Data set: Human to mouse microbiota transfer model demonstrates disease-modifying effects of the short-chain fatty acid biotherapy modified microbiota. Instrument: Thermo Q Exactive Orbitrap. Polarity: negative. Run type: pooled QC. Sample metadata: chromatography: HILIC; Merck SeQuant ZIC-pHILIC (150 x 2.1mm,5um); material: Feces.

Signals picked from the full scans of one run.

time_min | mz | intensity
6.77 | 788.5432 | 2.1e6
6.88 | 789.5464 | 9.6e5
6.93 | 786.5280 | 8.2e5
6.93 | 760.5122 | 4.3e5
6.94 | 108.9960 | 4.9e5
7.12 | 701.5106 | 4.8e5
7.35 | 714.5042 | 4.2e5
7.51 | 763.5599 | 2.3e6
7.54 | 106.0408 | 1.8e7
7.54 | 255.2326 | 4.2e6
7.54 | 293.1755 | 3.1e6
7.54 | 145.0517 | 2.6e6
7.54 | 132.0565 | 2.5e6
7.54 | 130.0408 | 2.1e6
7.54 | 120.0565 | 1.9e6
7.54 | 109.0405 | 1.7e6
7.54 | 133.0517 | 1.6e6
7.54 | 107.0360 | 1.5e6
7.54 | 171.0668 | 1.5e6
7.54 | 131.0360 | 1.4e6
7.54 | 186.0781 | 1.4e6
7.54 | 163.0622 | 1.3e6
7.54 | 283.2640 | 1.3e6
7.54 | 159.0672 | 1.2e6
7.54 | 157.0515 | 1.2e6
7.54 | 118.0409 | 1.1e6
7.54 | 148.0514 | 1.0e6
7.54 | 136.0514 | 1.0e6
7.54 | 150.0671 | 9.5e5
7.54 | 143.1075 | 9.4e5
7.54 | 121.0517 | 9.0e5
7.54 | 123.0562 | 8.3e5
7.54 | 105.0456 | 7.7e5
7.54 | 173.0827 | 7.1e5
7.54 | 875.6833 | 6.9e5
7.54 | 198.0782 | 6.9e5
7.54 | 162.0671 | 6.9e5
7.54 | 122.0358 | 6.5e5
7.54 | 200.0936 | 6.0e5
7.54 | 134.0358 | 5.9e5
7.54 | 124.0514 | 5.7e5
7.54 | 185.0820 | 5.6e5
7.54 | 221.1543 | 4.9e5
7.54 | 184.0623 | 4.4e5
7.54 | 210.0777 | 4.2e5
7.54 | 121.0405 | 4.2e5
7.54 | 138.0671 | 4.1e5
7.55 | 227.2013 | 1.6e6
7.55 | 248.0797 | 1.2e6
7.55 | 764.5690 | 9.8e5
7.57 | 114.9361 | 4.3e6
7.57 | 667.4211 | 7.5e5
7.57 | 137.0242 | 7.3e5
7.57 | 129.0919 | 6.3e5
7.57 | 91.0219 | 5.3e5
7.58 | 130.9310 | 6.7e5
7.60 | 203.8685 | 4.4e5
7.61 | 154.0871 | 1.7e6
7.61 | 171.1023 | 8.1e5
7.61 | 241.0720 | 4.2e5
7.63 | 451.3280 | 2.3e7
7.63 | 513.3283 | 1.6e7
7.63 | 473.3100 | 6.7e5
7.63 | 193.0503 | 5.0e5
7.63 | 110.0245 | 4.8e5
7.64 | 237.1242 | 5.7e6
7.64 | 385.2337 | 2.6e6
7.64 | 761.4728 | 4.5e5
7.64 | 537.2876 | 4.4e5
7.66 | 225.1605 | 2.3e7
7.66 | 514.3243 | 2.1e7
7.66 | 487.3048 | 1.2e7
7.66 | 739.4965 | 1.1e7
7.66 | 677.4952 | 9.9e6
7.66 | 123.9018 | 2.4e6
7.66 | 478.2929 | 2.0e6
7.66 | 556.3245 | 1.7e6
7.66 | 125.8996 | 1.7e6
7.66 | 115.0762 | 1.4e6
7.66 | 584.3556 | 1.4e6
7.66 | 480.3087 | 1.1e6
7.66 | 178.0506 | 1.0e6
7.66 | 527.3446 | 8.9e5
7.66 | 582.3399 | 7.9e5
7.66 | 261.1370 | 7.4e5
7.66 | 476.2769 | 7.1e5
7.66 | 157.0504 | 7.0e5
7.66 | 172.0402 | 6.9e5
7.66 | 500.2772 | 6.9e5
7.66 | 288.1562 | 6.5e5
7.66 | 753.5130 | 5.6e5
7.66 | 242.1758 | 4.2e5
7.67 | 353.0482 | 7.1e7
7.67 | 528.2664 | 2.7e7
7.67 | 474.2346 | 7.2e6
7.67 | 190.0540 | 4.8e6
7.67 | 201.1241 | 4.6e6
7.67 | 121.0293 | 4.5e6
7.67 | 134.0470 | 4.0e6
7.67 | 152.0714 | 3.0e6
